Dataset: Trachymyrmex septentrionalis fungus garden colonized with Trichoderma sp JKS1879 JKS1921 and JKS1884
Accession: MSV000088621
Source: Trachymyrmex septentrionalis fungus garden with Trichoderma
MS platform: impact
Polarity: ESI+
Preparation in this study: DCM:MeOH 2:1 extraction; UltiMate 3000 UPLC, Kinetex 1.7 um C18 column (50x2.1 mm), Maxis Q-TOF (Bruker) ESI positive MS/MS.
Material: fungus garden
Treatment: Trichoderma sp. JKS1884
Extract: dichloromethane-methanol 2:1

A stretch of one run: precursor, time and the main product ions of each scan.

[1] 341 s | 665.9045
271.1289 ... 100
384.2126 ... 73
469.2647 ... 49
324.2284 ... 28
353.2178 ... 28
369.2124 ... 24
211.1458 ... 19
284.1608 ... 18
385.2156 ... 16
409.2802 ... 16
470.2690 ... 15
268.1651 ... 15
272.1331 ... 14
142.0896 ... 12
356.2163 ... 11
153.1066 ... 8
183.1512 ... 7
325.2290 ... 7
257.1136 ... 7
354.2222 ... 7
370.1982 ... 7
494.3344 ... 6
395.2622 ... 6
169.1007 ... 5
410.2832 ... 5
270.1467 ... 4
266.1486 ... 4
328.1859 ... 3
212.1486 ... 3
185.0945 ... 3
243.1346 ... 3
383.2306 ... 3
455.2483 ... 3
607.3767 ... 3
269.1671 ... 3
367.2308 ... 2

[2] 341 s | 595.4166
324.2273 ... 100
211.1445 ... 94
183.1514 ... 46
409.2785 ... 33
325.2301 ... 20
310.2128 ... 17
187.1455 ... 17
212.1486 ... 12
255.1712 ... 12
197.1308 ... 8
410.2819 ... 8
270.1447 ... 7
368.2549 ... 7
201.1605 ... 6
184.1543 ... 6
340.2582 ... 5
215.1742 ... 5
395.2618 ... 4
169.1345 ... 4
256.1310 ... 4
323.2415 ... 4
593.3508 ... 3
311.2099 ... 3
231.2122 ... 3
118.1270 ... 3
381.2824 ... 3
485.2600 ... 3
340.2230 ... 2
184.1346 ... 2
396.2645 ... 2
213.1971 ... 2
411.2829 ... 2
593.8547 ... 2
257.1130 ... 2
296.1970 ... 2
383.2240 ... 2

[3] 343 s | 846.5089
612.4070 ... 100
626.4227 ... 96
426.2339 ... 71
381.2488 ... 71
412.2191 ... 67
625.3281 ... 57
327.1658 ... 57
639.3450 ... 55
296.1968 ... 47
613.4083 ... 39
509.3058 ... 36
341.1812 ... 34
781.4216 ... 34
627.4293 ... 31
795.4410 ... 31
696.3672 ... 27
710.3859 ... 25
256.1286 ... 21
666.4197 ... 21
640.3470 ... 21
442.2650 ... 20
626.3322 ... 19
427.2378 ... 17
413.2200 ... 16
554.2933 ... 14
540.2766 ... 14
581.3705 ... 13
796.4446 ... 12
510.3091 ... 11
655.3751 ... 11
382.2521 ... 11
370.2034 ... 10
782.4196 ... 9
697.3698 ... 9
242.1143 ... 9
711.3840 ... 9

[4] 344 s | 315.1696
188.0722 ... 100
160.0782 ... 31
191.1194 ... 28
107.0541 ... 28
219.1138 ... 22
153.0692 ... 20
204.0902 ... 17
125.0749 ... 16
150.0939 ... 14
189.0764 ... 11
148.0783 ... 9
147.0467 ... 8
113.0757 ... 7
218.1061 ... 7
231.0779 ... 7
162.0940 ... 7
247.1075 ... 6
315.1738 ... 5
178.0867 ... 5
192.1226 ... 5
203.0825 ... 4
161.0815 ... 4
220.1163 ... 4
176.0967 ... 4
246.0992 ... 4
187.0644 ... 4
259.1818 ... 4
119.0544 ... 3
217.0969 ... 3
287.1748 ... 3
112.0448 ... 3
176.0735 ... 3
175.1105 ... 3
190.1124 ... 2
131.0531 ... 2
135.0707 ... 2

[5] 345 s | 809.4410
356.1808 ... 100
257.1135 ... 93
441.2337 ... 52
369.2126 ... 20
357.1840 ... 18
284.1599 ... 15
370.2009 ... 13
328.1864 ... 13
258.1169 ... 12
442.2372 ... 11
455.2499 ... 8
128.0742 ... 8
256.1297 ... 5
266.1487 ... 4
270.1451 ... 4
454.2678 ... 4
102.0615 ... 4
185.0941 ... 3
268.1658 ... 3
355.1979 ... 3
358.1875 ... 3
341.2184 ... 2
259.1175 ... 2
371.2047 ... 2
342.2061 ... 2
456.2526 ... 2
314.1708 ... 2
229.1176 ... 2
285.1630 ... 2
329.1870 ... 2
353.2191 ... 2
443.2392 ... 2
440.2509 ... 2
271.1311 ... 2
243.0989 ... 2
201.1241 ... 1

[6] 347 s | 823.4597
370.1980 ... 100
257.1133 ... 94
369.2123 ... 86
455.2506 ... 50
256.1294 ... 47
270.1442 ... 38
454.2648 ... 38
371.2016 ... 17
284.1602 ... 17
342.2018 ... 17
271.1298 ... 16
456.2527 ... 14
258.1178 ... 12
384.2111 ... 8
128.0751 ... 7
469.2642 ... 7
341.2177 ... 5
185.0942 ... 5
383.2271 ... 4
355.1968 ... 4
266.1487 ... 4
337.2710 ... 4
268.1647 ... 3
228.1327 ... 3
440.2451 ... 3
102.0594 ... 3
142.0897 ... 3
343.2025 ... 3
328.1879 ... 3
372.1990 ... 3
285.1642 ... 2
385.2132 ... 2
101.0779 ... 2
327.1998 ... 2
356.2076 ... 2
242.1555 ... 2

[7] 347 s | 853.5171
426.2335 ... 100
612.4079 ... 81
653.3615 ... 71
381.2495 ... 52
341.1823 ... 49
296.1978 ... 39
613.4116 ... 37
626.4241 ... 32
509.3080 ... 26
327.1666 ... 26
427.2385 ... 26
654.3605 ... 24
442.2674 ... 23
724.3995 ... 23
554.2968 ... 23
412.2179 ... 22
809.4575 ... 22
639.3484 ... 19
242.1145 ... 17
469.2668 ... 13
666.4185 ... 13
440.2493 ... 12
795.4393 ... 10
384.2185 ... 10
627.4240 ... 10
342.1841 ... 9
313.1891 ... 9
382.2495 ... 9
355.1973 ... 9
256.1303 ... 9
614.4138 ... 8
640.3477 ... 8
725.4019 ... 7
443.2644 ... 7
822.5145 ... 7
737.4434 ... 7

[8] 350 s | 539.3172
256.1295 ... 100
355.1969 ... 25
101.0765 ... 13
128.0747 ... 12
257.1325 ... 12
483.2470 ... 11
228.1350 ... 9
356.2004 ... 6
200.1401 ... 4
327.2016 ... 4
454.2665 ... 4
104.1124 ... 3
242.1142 ... 3
145.1005 ... 2
146.9842 ... 2
337.2729 ... 2
183.1141 ... 2
100.0814 ... 2
270.1456 ... 2
310.1771 ... 2
309.1895 ... 1
229.1387 ... 1
102.0789 ... 1
210.1246 ... 1
455.2661 ... 1

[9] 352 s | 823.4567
370.1963 ... 100
271.1285 ... 93
455.2482 ... 58
369.2124 ... 21
371.1995 ... 19
284.1601 ... 16
456.2513 ... 15
272.1317 ... 12
342.2012 ... 11
257.1137 ... 9
142.0892 ... 9
266.1499 ... 4
256.1299 ... 4
356.1822 ... 4
314.1703 ... 4
384.2124 ... 3
102.0603 ... 3
185.0933 ... 3
270.1448 ... 3
454.2635 ... 3
372.1996 ... 3
441.2330 ... 3
457.2540 ... 3
285.1635 ... 2
341.2176 ... 2
383.2281 ... 2
245.1167 ... 2
469.2681 ... 2
229.1191 ... 2
201.1249 ... 2
343.2032 ... 2
114.0957 ... 2
263.1281 ... 2
273.1328 ... 1
203.0720 ... 1
296.1599 ... 1

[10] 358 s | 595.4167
310.2117 ... 100
197.1299 ... 82
211.1446 ... 57
324.2270 ... 49
201.1602 ... 33
395.2635 ... 31
169.1356 ... 28
183.1505 ... 26
311.2152 ... 22
270.1428 ... 20
198.1332 ... 10
409.2780 ... 9
212.1485 ... 7
187.1457 ... 7
396.2671 ... 6
296.1942 ... 6
325.2298 ... 6
383.2262 ... 6
142.0893 ... 5
215.1761 ... 5
202.1643 ... 4
255.1691 ... 4
367.2691 ... 4
309.2301 ... 4
271.1431 ... 4
369.2135 ... 3
482.2970 ... 3
184.1521 ... 3
170.1390 ... 3
410.2838 ... 3
256.1284 ... 3
101.0770 ... 2
381.2520 ... 2
229.1927 ... 2
199.1819 ... 2
312.2217 ... 2

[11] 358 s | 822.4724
256.1293 ... 100
369.2118 ... 99
454.2640 ... 59
370.2076 ... 25
455.2601 ... 19
257.1186 ... 17
341.2173 ... 8
284.1599 ... 6
128.0743 ... 5
371.2066 ... 4
456.2611 ... 4
327.2005 ... 3
342.2048 ... 3
101.0763 ... 3
270.1442 ... 3
271.1293 ... 3
384.2124 ... 2
258.1226 ... 2
242.1507 ... 2
266.1490 ... 2
228.1347 ... 2
469.2646 ... 1
214.1555 ... 1
185.0936 ... 1
285.1630 ... 1
309.1923 ... 1

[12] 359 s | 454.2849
313.2724 ... 100
256.1294 ... 39
314.2764 ... 19
282.2799 ... 18
101.0770 ... 15
128.0742 ... 13
257.1285 ... 6
214.1559 ... 5
155.0126 ... 5
270.1461 ... 5
283.2805 ... 4
239.2372 ... 4
100.0822 ... 4
228.1344 ... 3
369.2093 ... 3
197.1318 ... 3
173.0257 ... 2
142.0888 ... 2
145.0988 ... 2
95.0916 ... 2
98.9903 ... 2
200.1409 ... 2
242.1471 ... 2
257.2488 ... 2
315.2788 ... 2
196.1452 ... 2
109.1071 ... 2
123.1215 ... 2
216.0642 ... 1
102.0616 ... 1
183.1106 ... 1
114.0972 ... 1

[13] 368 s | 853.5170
440.2499 ... 100
626.4233 ... 93
355.1971 ... 88
612.4063 ... 66
598.3934 ... 44
454.2645 ... 43
256.1294 ... 43
381.2495 ... 40
627.4261 ... 32
667.3779 ... 30
296.1956 ... 29
469.2667 ... 28
795.4392 ... 26
509.3076 ... 26
441.2518 ... 24
653.3633 ... 22
613.4116 ... 21
639.3458 ... 20
356.1999 ... 20
809.4526 ... 18
710.3850 ... 17
384.2166 ... 16
568.3077 ... 16
641.3621 ... 15
599.3940 ... 14
442.2605 ... 14
823.4717 ... 12
668.3793 ... 12
455.2654 ... 12
383.2281 ... 11
724.4003 ... 11
796.4404 ... 10
738.4136 ... 10
581.3676 ... 10
382.2532 ... 10
271.1307 ... 9

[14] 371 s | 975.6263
482.2960 ... 100
383.2278 ... 78
567.3496 ... 75
270.1448 ... 71
483.3002 ... 26
568.3525 ... 23
384.2297 ... 17
409.2801 ... 13
324.2279 ... 11
271.1470 ... 10
142.0892 ... 5
484.3023 ... 5
426.2691 ... 4
569.3564 ... 4
341.2183 ... 4
353.2163 ... 4
369.2128 ... 4
355.2349 ... 4
211.1450 ... 3
410.2834 ... 3
101.0762 ... 3
761.4963 ... 3
242.1496 ... 3
468.2809 ... 3
298.2108 ... 3
469.2655 ... 2
325.2302 ... 2
385.2343 ... 2
454.3024 ... 2
256.1294 ... 2
268.1646 ... 2
370.2090 ... 2
762.4973 ... 1
381.2836 ... 1
272.1507 ... 1
676.4431 ... 1

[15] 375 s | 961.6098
468.2803 ... 100
369.2122 ... 77
553.3333 ... 74
256.1295 ... 54
469.2837 ... 26
554.3356 ... 21
370.2146 ... 17
409.2801 ... 9
257.1321 ... 8
324.2272 ... 8
341.2184 ... 7
470.2865 ... 4
555.3372 ... 4
128.0749 ... 3
298.2117 ... 3
211.1452 ... 3
371.2149 ... 2
101.0771 ... 2
426.2693 ... 2
410.2821 ... 2
325.2309 ... 2
440.2858 ... 1
342.2190 ... 1
242.1516 ... 1
228.1351 ... 1
384.2126 ... 1
483.2827 ... 1

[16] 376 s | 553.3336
256.1292 ... 100
369.2123 ... 22
128.0742 ... 14
257.1319 ... 13
101.0765 ... 12
214.1563 ... 5
242.1505 ... 5
370.2155 ... 5
341.2175 ... 5
228.1348 ... 4
468.2802 ... 3
145.1005 ... 2
197.1299 ... 2
100.0820 ... 2
469.2819 ... 1
323.2084 ... 1
129.0754 ... 1
224.1382 ... 1
258.1346 ... 1
324.1901 ... 1
196.1462 ... 1
342.2179 ... 1

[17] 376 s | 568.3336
271.1287 ... 100
142.0894 ... 27
384.2123 ... 23
272.1323 ... 14
102.0605 ... 10
114.0958 ... 8
215.1398 ... 8
243.1347 ... 8
356.2172 ... 6
385.2155 ... 5
483.2816 ... 5
270.1454 ... 4
197.1289 ... 2
185.1663 ... 2
143.0919 ... 2
213.1610 ... 2
256.1295 ... 2
273.1367 ... 2
342.2001 ... 2
357.2212 ... 1
484.2870 ... 1
383.2274 ... 1
244.1382 ... 1

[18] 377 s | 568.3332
271.1295 ... 100
270.1451 ... 77
142.0902 ... 45
384.2127 ... 23
257.1135 ... 18
256.1284 ... 16
272.1326 ... 13
101.0761 ... 13
114.0956 ... 12
215.1404 ... 10
102.0603 ... 10
369.2127 ... 9
383.2278 ... 8
242.1492 ... 7
243.1337 ... 6
370.1985 ... 6
385.2177 ... 5
356.2210 ... 5
483.2824 ... 5
342.2063 ... 5
214.1579 ... 5
482.2977 ... 4
228.1346 ... 4
128.0743 ... 4
197.1304 ... 3
185.1664 ... 3
143.0926 ... 3
341.2165 ... 3
296.1972 ... 3
200.1411 ... 3
213.1603 ... 2
323.2079 ... 2
273.1345 ... 2
371.2109 ... 2
484.2843 ... 2
355.2356 ... 2

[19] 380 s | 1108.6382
667.3767 ... 100
440.2493 ... 97
823.4684 ... 46
738.4138 ... 45
355.1967 ... 35
668.3794 ... 35
441.2522 ... 23
568.3087 ... 22
824.4697 ... 21
739.4188 ... 18
1108.6387 ... 12
256.1299 ... 11
910.5010 ... 9
669.3824 ... 9
356.1995 ... 7
569.3094 ... 7
825.4711 ... 6
1005.5760 ... 5
740.4186 ... 4
911.5007 ... 4
384.2234 ... 4
313.1870 ... 4
442.2537 ... 3
1006.5775 ... 3
670.3899 ... 2
228.1350 ... 2
457.2747 ... 1
412.2526 ... 1
892.4924 ... 1
185.0933 ... 1
570.3146 ... 1
385.2269 ... 1
327.2008 ... 1
912.5049 ... 1
1023.5833 ... 1
469.2762 ... 1

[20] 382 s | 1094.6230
653.3610 ... 100
440.2489 ... 95
809.4511 ... 63
724.3984 ... 52
355.1964 ... 37
654.3638 ... 32
810.4546 ... 30
441.2513 ... 24
568.3081 ... 21
725.4013 ... 20
1094.6226 ... 14
896.4840 ... 13
256.1292 ... 12
655.3683 ... 8
811.4571 ... 7
569.3089 ... 7
991.5569 ... 7
356.1996 ... 7
897.4864 ... 6
370.2065 ... 5
726.4054 ... 5
442.2553 ... 4
992.5580 ... 3
878.4775 ... 3
667.3755 ... 2
313.1879 ... 2
570.3163 ... 2
455.2604 ... 2
656.3680 ... 2
1009.5694 ... 2
823.4704 ... 2
398.2411 ... 1
327.2025 ... 1
257.1323 ... 1
285.1534 ... 1
879.4782 ... 1

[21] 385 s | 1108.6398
667.3776 ... 100
440.2494 ... 82
823.4670 ... 67
738.4143 ... 51
355.1967 ... 50
454.2650 ... 49
668.3776 ... 35
824.4686 ... 29
739.4186 ... 21
441.2510 ... 18
568.3078 ... 18
1108.6427 ... 17
256.1291 ... 16
455.2672 ... 15
910.4991 ... 12
582.3236 ... 10
669.3866 ... 9
356.1985 ... 9
1005.5754 ... 8
825.4728 ... 8
384.2249 ... 7
911.5042 ... 7
569.3138 ... 6
327.2036 ... 5
740.4252 ... 5
681.3951 ... 5
1006.5753 ... 5
682.6335 ... 4
892.4899 ... 4
313.1889 ... 4
653.3651 ... 4
369.2119 ... 3
752.4329 ... 3
442.2589 ... 3
583.3252 ... 3
683.6361 ... 3

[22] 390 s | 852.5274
626.4238 ... 100
440.2491 ... 81
355.1961 ... 78
612.4055 ... 77
454.2650 ... 58
653.3613 ... 54
381.2490 ... 54
296.1963 ... 41
667.3762 ... 37
509.3073 ... 36
627.4260 ... 34
256.1289 ... 31
809.4510 ... 29
613.4095 ... 26
724.4018 ... 23
426.2703 ... 23
441.2517 ... 21
654.3648 ... 18
823.4687 ... 17
650.4236 ... 17
738.4136 ... 16
455.2678 ... 16
568.3080 ... 15
810.4564 ... 14
639.3821 ... 14
356.2006 ... 14
668.3836 ... 14
382.2506 ... 12
510.3096 ... 10
824.4692 ... 9
565.3702 ... 9
725.3977 ... 8
341.2176 ... 8
582.3254 ... 7
211.1453 ... 7
651.4243 ... 6

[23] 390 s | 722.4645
271.1290 ... 100
384.2119 ... 96
469.2644 ... 89
409.2795 ... 78
353.2172 ... 66
324.2276 ... 49
215.1763 ... 33
268.1653 ... 29
470.2680 ... 25
385.2152 ... 21
410.2831 ... 19
370.1968 ... 16
676.4401 ... 16
211.1451 ... 15
272.1317 ... 14
455.2492 ... 14
354.2204 ... 13
356.2163 ... 13
257.1129 ... 13
325.2276 ... 12
142.0893 ... 11
367.2331 ... 8
623.4470 ... 8
677.4407 ... 6
169.0997 ... 6
381.2852 ... 5
269.1697 ... 5
216.1793 ... 5
183.1509 ... 5
563.3531 ... 4
328.1861 ... 4
282.1803 ... 4
471.2700 ... 4
102.0601 ... 4
624.4518 ... 3
456.2517 ... 3

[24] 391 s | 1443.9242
821.4781 ... 100
469.2646 ... 94
822.4808 ... 48
470.2674 ... 23
353.2175 ... 20
455.2492 ... 15
1229.7549 ... 14
823.4839 ... 13
1230.7563 ... 10
384.2123 ... 7
736.4265 ... 6
354.2213 ... 4
471.2713 ... 4
367.2339 ... 4
1231.7660 ... 3
456.2517 ... 3
807.4626 ... 3
737.4286 ... 3
824.4830 ... 2
835.4934 ... 2
834.4489 ... 2
468.2802 ... 2
820.4972 ... 1
271.1278 ... 1
808.4659 ... 1
370.1951 ... 1
637.3568 ... 1
761.4897 ... 1
385.2140 ... 1

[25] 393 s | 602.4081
270.1452 ... 100
324.2278 ... 80
383.2282 ... 69
215.1765 ... 61
409.2804 ... 52
211.1453 ... 48
496.3121 ... 35
183.1514 ... 19
384.2297 ... 17
325.2306 ... 16
271.1480 ... 15
410.2827 ... 13
581.3642 ... 13
142.0894 ... 12
497.3150 ... 11
355.2345 ... 9
216.1800 ... 8
242.1508 ... 7
101.0757 ... 7
212.1487 ... 6
381.2858 ... 4
582.3680 ... 4
440.2873 ... 4
118.1273 ... 4
114.0959 ... 3
214.1572 ... 3
323.2433 ... 2
312.2279 ... 2
338.2414 ... 2
184.1535 ... 2
385.2344 ... 2
272.1509 ... 2
498.3164 ... 2
411.2870 ... 2
197.1678 ... 2
356.2379 ... 2

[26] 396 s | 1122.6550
454.2651 ... 100
837.4834 ... 63
752.4330 ... 62
681.3932 ... 61
667.3782 ... 35
838.4876 ... 32
341.1815 ... 29
753.4338 ... 27
455.2690 ... 24
682.3965 ... 23
468.2801 ... 23
355.1977 ... 21
582.3240 ... 15
1122.6598 ... 14
369.2127 ... 13
256.1305 ... 12
668.3813 ... 12
924.5198 ... 8
469.2836 ... 8
754.4359 ... 7
839.4925 ... 6
583.3293 ... 6
1019.5988 ... 5
683.3999 ... 5
925.5186 ... 5
342.1859 ... 5
327.2030 ... 4
456.2715 ... 4
356.1975 ... 4
669.3851 ... 4
384.2222 ... 4
370.2138 ... 4
270.1424 ... 4
1020.5888 ... 3
596.3423 ... 3
412.2512 ... 3

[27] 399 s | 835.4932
271.1285 ... 100
384.2122 ... 65
469.2635 ... 40
282.1809 ... 18
272.1328 ... 16
385.2138 ... 15
356.2176 ... 11
367.2324 ... 11
142.0901 ... 10
470.2690 ... 8
398.2296 ... 8
270.1489 ... 6
383.2287 ... 5
169.1000 ... 5
102.0609 ... 4
215.1407 ... 3
328.1902 ... 3
386.2175 ... 3
483.2874 ... 2
273.1327 ... 2
184.0753 ... 2
368.2354 ... 2
257.1121 ... 2
243.1327 ... 2
357.2163 ... 2
471.2664 ... 2
468.2811 ... 2
114.0952 ... 2
284.1588 ... 2
283.1798 ... 1
141.1039 ... 1
339.2434 ... 1
382.1851 ... 1
370.2245 ... 1
399.2325 ... 1
296.1931 ... 1

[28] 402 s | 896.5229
896.5239 ... 100
894.0165 ... 15
454.2642 ... 13
648.4048 ... 13
893.5146 ... 12
681.3914 ... 12
894.5166 ... 9
369.2147 ... 7
626.4222 ... 6
837.4835 ... 5
682.3994 ... 5
649.4062 ... 4
455.2693 ... 4
752.4304 ... 3
895.0184 ... 3
296.1983 ... 3
468.2827 ... 2
270.1456 ... 2
381.2490 ... 2
582.3264 ... 2
627.4244 ... 2
838.4922 ... 2
509.3064 ... 2
753.4335 ... 2
683.3988 ... 2
664.3734 ... 2
660.4093 ... 2
661.4123 ... 1
531.3024 ... 1
839.4900 ... 1
665.3778 ... 1
370.2178 ... 1
544.3614 ... 1
256.1326 ... 1
662.4244 ... 1
572.8143 ... 1

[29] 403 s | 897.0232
897.0267 ... 100
544.3633 ... 21
454.2666 ... 20
369.2127 ... 18
681.3937 ... 17
648.4041 ... 17
894.0128 ... 16
468.2833 ... 15
893.5163 ... 12
377.3184 ... 9
682.3982 ... 8
649.4140 ... 8
296.1972 ... 7
626.4202 ... 7
455.2655 ... 7
894.5258 ... 6
695.4084 ... 6
545.3661 ... 6
469.2831 ... 6
837.4839 ... 6
634.3948 ... 6
635.3867 ... 5
752.4286 ... 5
411.3226 ... 5
270.1441 ... 5
895.0159 ... 5
381.2445 ... 4
134.0490 ... 4
838.4827 ... 4
370.2130 ... 4
509.3026 ... 3
566.3420 ... 3
442.2656 ... 3
583.3183 ... 3
612.4052 ... 3
470.2852 ... 3

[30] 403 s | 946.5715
769.4847 ... 100
770.4857 ... 44
837.4856 ... 37
752.4324 ... 36
667.3766 ... 30
341.1818 ... 28
454.2653 ... 24
838.4885 ... 20
753.4355 ... 15
282.1811 ... 11
771.4873 ... 11
668.3793 ... 10
395.2662 ... 10
524.3080 ... 8
256.1307 ... 7
652.3668 ... 7
455.2682 ... 6
342.1824 ... 6
924.5178 ... 5
582.3268 ... 5
669.3888 ... 5
839.4913 ... 4
680.4318 ... 4
456.2797 ... 4
371.2289 ... 4
567.3520 ... 3
525.3113 ... 3
754.4368 ... 3
925.5277 ... 3
809.4774 ... 2
772.4973 ... 2
653.3743 ... 2
541.3281 ... 2
396.2652 ... 2
568.3560 ... 2
497.3074 ... 2

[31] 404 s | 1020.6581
1020.6603 ... 100
774.5103 ... 5
775.5250 ... 2
1018.6338 ... 1
960.6363 ... 1
961.6353 ... 1
566.3423 ... 1
776.5183 ... 1

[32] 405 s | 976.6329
976.6334 ... 100
730.4823 ... 12
482.2954 ... 8
409.2787 ... 6
353.2197 ... 6
383.2271 ... 6
270.1453 ... 5
731.4811 ... 5
567.3530 ... 5
268.1681 ... 3
483.2864 ... 3
761.4848 ... 2
568.3500 ... 2
916.6167 ... 2
369.2111 ... 2
384.2295 ... 2
142.0894 ... 2
732.4767 ... 2
354.2180 ... 2
676.4498 ... 2
324.2248 ... 2
917.6163 ... 1
370.2007 ... 1
730.4159 ... 1
256.1349 ... 1
468.2933 ... 1
439.2846 ... 1
762.5119 ... 1
271.1238 ... 1
271.2189 ... 1
569.3318 ... 1
325.2299 ... 1
975.0671 ... 1
201.1545 ... 1
974.6186 ... 1
497.3202 ... 1

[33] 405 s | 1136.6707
468.2790 ... 100
695.4091 ... 46
369.2121 ... 32
696.4113 ... 30
469.2841 ... 26
851.5001 ... 24
766.4453 ... 18
596.3391 ... 16
852.5053 ... 14
270.1448 ... 12
767.4508 ... 10
454.2669 ... 10
1136.6735 ... 9
370.2157 ... 8
697.4157 ... 7
938.5436 ... 7
681.3887 ... 6
355.1949 ... 5
383.2240 ... 4
384.2272 ... 4
1033.6234 ... 3
470.2834 ... 3
327.2010 ... 3
455.2621 ... 3
597.3382 ... 3
1034.6111 ... 3
242.1488 ... 3
939.5433 ... 3
199.1066 ... 3
768.4466 ... 2
426.2730 ... 2
341.2079 ... 2
669.3800 ... 2
853.4990 ... 2
853.5327 ... 2
682.3969 ... 2

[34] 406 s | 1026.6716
467.3218 ... 100
368.2533 ... 97
524.3434 ... 84
340.2584 ... 29
637.4276 ... 29
390.2477 ... 28
468.3248 ... 27
525.3451 ... 26
369.2573 ... 21
560.3528 ... 19
255.1705 ... 16
270.2167 ... 15
503.3311 ... 15
638.4300 ... 10
391.2520 ... 7
213.1968 ... 6
341.2622 ... 6
561.3568 ... 6
439.3272 ... 6
526.3477 ... 5
469.3311 ... 5
736.5333 ... 4
270.1812 ... 4
504.3363 ... 4
286.2376 ... 3
772.5044 ... 3
271.2198 ... 3
737.5392 ... 3
370.2588 ... 2
328.2482 ... 2
659.4197 ... 2
256.1732 ... 2
639.4351 ... 2
268.2289 ... 2
440.3291 ... 2
288.2282 ... 2

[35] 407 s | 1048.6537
1048.6604 ... 100
1004.6632 ... 38
1005.6707 ... 19
758.5183 ... 11
1046.6801 ... 11
945.6523 ... 10
944.6385 ... 10
759.5170 ... 7
1006.6698 ... 6
377.3199 ... 4
368.2615 ... 3
509.2889 ... 3
468.3216 ... 2
524.3425 ... 2
963.6641 ... 2
211.1509 ... 2
257.1234 ... 2
946.6539 ... 2
353.1737 ... 2
215.1767 ... 2
962.6654 ... 2
296.1952 ... 2
390.2445 ... 2
284.1753 ... 2
482.3158 ... 2
525.3569 ... 2
440.2549 ... 2
637.4482 ... 2
185.1385 ... 2
1002.6542 ... 1
469.2848 ... 1
738.4076 ... 1
666.4282 ... 1
365.1964 ... 1
467.3105 ... 1
626.4202 ... 1

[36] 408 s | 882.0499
468.2809 ... 100
626.4240 ... 83
454.2647 ... 62
369.2128 ... 60
381.2499 ... 39
648.4059 ... 39
695.4066 ... 34
627.4247 ... 32
469.2828 ... 29
296.1959 ... 28
256.1307 ... 27
681.3930 ... 25
355.1965 ... 25
509.3101 ... 20
851.5039 ... 19
270.1458 ... 17
370.2163 ... 17
383.2278 ... 16
696.4121 ... 16
442.2638 ... 15
455.2661 ... 15
666.4150 ... 12
596.3378 ... 12
634.3909 ... 12
440.2532 ... 12
669.3911 ... 12
649.4089 ... 12
852.5027 ... 12
837.4847 ... 11
482.2989 ... 10
752.4385 ... 10
766.4471 ... 10
667.3842 ... 10
682.3964 ... 10
640.4384 ... 9
581.3662 ... 9

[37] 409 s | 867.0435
626.4218 ... 100
454.2641 ... 80
369.2117 ... 52
681.3909 ... 50
468.2802 ... 46
381.2485 ... 45
627.4226 ... 42
355.1969 ... 29
296.1967 ... 28
509.3057 ... 28
440.2502 ... 27
837.4839 ... 24
256.1292 ... 22
667.3758 ... 21
682.3910 ... 20
612.4065 ... 20
455.2649 ... 19
426.2694 ... 18
270.1462 ... 17
752.4335 ... 14
838.4883 ... 14
469.2840 ... 13
510.3110 ... 11
382.2510 ... 11
582.3250 ... 11
370.2111 ... 10
823.4724 ... 10
341.2170 ... 10
738.4166 ... 10
864.5390 ... 9
211.1469 ... 9
442.2615 ... 9
668.3804 ... 8
441.2517 ... 8
628.4255 ... 8
753.4227 ... 8

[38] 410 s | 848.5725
848.5740 ... 100
602.4241 ... 28
603.4290 ... 8
788.5546 ... 6
789.5573 ... 2
184.0747 ... 2
604.4308 ... 1
324.2272 ... 1
790.5532 ... 1
440.2495 ... 1
353.2208 ... 1
355.1981 ... 1
375.2504 ... 1
475.3271 ... 1
384.2154 ... 1
201.1619 ... 1
382.1857 ... 1
662.4573 ... 1

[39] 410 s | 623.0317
540.0057 ... 100
623.0324 ... 98
558.0164 ... 34
477.9883 ... 33
211.1455 ... 23
475.9942 ... 23
324.2274 ... 21
393.9705 ... 20
455.9866 ... 18
296.1964 ... 16
413.9766 ... 13
415.9716 ... 12
541.0078 ... 11
331.9535 ... 11
183.1511 ... 10
351.9606 ... 8
289.9441 ... 7
381.2491 ... 7
409.2802 ... 6
215.1760 ... 6
457.9836 ... 6
478.9854 ... 5
545.2230 ... 5
605.2409 ... 5
353.9548 ... 4
333.9476 ... 4
291.9390 ... 4
395.9659 ... 4
287.9480 ... 4
373.9639 ... 4
325.2305 ... 4
573.2119 ... 4

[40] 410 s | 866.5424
626.4237 ... 100
454.2657 ... 91
681.3937 ... 57
369.2127 ... 51
381.2493 ... 39
627.4260 ... 39
296.1964 ... 27
455.2672 ... 26
837.4858 ... 24
752.4316 ... 22
509.3061 ... 22
426.2698 ... 20
682.3958 ... 20
551.2578 ... 19
270.1450 ... 16
582.3260 ... 15
409.2809 ... 14
667.3799 ... 14
355.1966 ... 13
761.4929 ... 13
468.2785 ... 13
353.2165 ... 13
650.4232 ... 12
440.2511 ... 12
749.3950 ... 12
762.4967 ... 11
382.2526 ... 10
370.2162 ... 10
838.4913 ... 9
215.1760 ... 9
664.3455 ... 9
750.4022 ... 9
341.2177 ... 8
753.4277 ... 8
211.1455 ... 7
806.5178 ... 7
